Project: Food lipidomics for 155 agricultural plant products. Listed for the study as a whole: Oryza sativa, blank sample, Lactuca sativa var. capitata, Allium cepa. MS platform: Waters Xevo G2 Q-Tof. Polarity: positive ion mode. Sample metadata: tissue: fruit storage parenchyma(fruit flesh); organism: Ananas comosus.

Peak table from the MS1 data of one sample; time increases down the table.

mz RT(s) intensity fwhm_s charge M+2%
149.932 51 9.0e2 14 - -
111.091 52 3.4e2 1 - -
171.151 52 5.6e2 1 - -
199.169 52 4.4e2 2 - -
343.290 52 3.5e2 2 - -
122.070 52 3.2e2 2 - -
170.131 52 5.7e2 1 - -
197.000 52 5.4e2 6 - -
144.987 53 3.6e2 2 - -
182.988 53 3.8e2 2 - -
217.106 54 4.1e2 1 - -
129.101 54 4.0e2 4 - -
128.107 54 2.9e2 4 - -
207.160 54 2.7e2 9 - -
171.148 54 7.8e2 2 - -
149.020 55 7.6e2 1 - -
288.287 55 7.5e2 6 1 -
182.985 55 3.5e2 3 - -
301.215 55 2.7e2 2 - -
144.978 56 4.1e2 2 - -
170.132 56 6.5e2 3 - -
155.975 57 4.1e2 2 - -
111.093 57 3.9e2 3 - -
118.088 57 2.8e2 1 - -
169.133 57 4.2e2 4 - -
169.136 58 4.0e2 2 - -
220.184 58 2.7e2 2 - -
182.989 58 3.4e2 1 - -
190.961 58 5.6e2 2 - -
170.128 58 5.5e2 5 - -
453.316 58 3.3e2 5 - -
144.984 59 4.9e2 3 - -
203.103 59 3.7e2 2 - -
304.289 59 4.8e2 2 - -
111.093 59 3.5e2 2 - -
295.203 59 3.3e2 2 - -
435.300 59 2.7e2 3 - -
239.129 60 2.7e2 3 - -
149.020 60 7.0e2 2 - -
297.080 60 4.4e2 1 - -
146.981 60 3.1e2 2 - -
327.079 61 3.3e2 2 - -
294.206 61 8.9e2 6 - -
196.998 61 5.5e2 3 - -
182.986 61 3.5e2 5 - -
146.985 62 5.3e2 2 - -
190.954 62 4.6e2 3 - -
223.066 62 1.0e3 4 - -
190.958 62 9.8e2 2 - -
297.086 62 7.2e2 5 - -
203.104 64 3.3e2 2 - -
171.148 64 9.9e2 3 - -
221.110 64 6.3e2 2 - -
223.062 64 9.8e2 4 - -
149.026 64 3.9e2 4 - -
297.081 65 6.1e2 4 - -
129.106 65 3.9e2 2 - -
299.076 65 2.7e2 2 - -
190.961 65 6.9e2 3 - -
157.005 65 4.2e2 1 - -
199.168 66 3.7e2 4 - -
170.134 66 5.8e2 2 - -
149.022 66 4.8e2 2 - -
170.127 66 6.8e2 4 - -
199.173 66 4.7e2 3 - -
129.100 66 3.1e2 3 - -
155.976 67 4.0e2 4 - -
111.090 67 3.1e2 2 - -
144.985 67 5.2e2 2 - -
182.986 67 4.4e2 2 - -
114.092 67 3.3e2 2 - -
149.931 68 1.0e3 4 - -
301.212 68 3.9e2 1 - -
144.979 68 3.8e2 2 - -
171.149 68 8.9e2 5 - -
237.183 68 2.7e2 3 - -
235.173 68 2.7e2 2 - -
197.001 70 4.6e2 2 - -
147.935 70 1.0e3 1 - -
235.167 70 2.7e2 2 - -
391.281 71 2.9e2 1 - -
144.983 71 4.5e2 2 - -
147.933 71 8.7e2 5 - -
304.288 71 3.2e2 2 - -
170.131 72 6.5e2 1 - -
316.320 72 5.1e2 4 - -
197.004 72 4.5e2 3 - -
170.127 72 7.7e2 4 - -
155.974 72 3.7e2 3 - -
199.169 73 3.6e2 2 - -
144.982 73 5.8e2 2 - -
185.122 73 3.3e2 2 - -
149.026 73 1.0e3 2 - -
200.199 73 2.7e2 2 - -
279.161 74 7.8e2 2 - -
213.144 74 3.4e2 2 - -
391.286 74 3.5e2 2 - -
188.959 74 7.9e2 5 - -
267.171 75 6.9e2 1 - -
144.983 76 4.1e2 11 - -
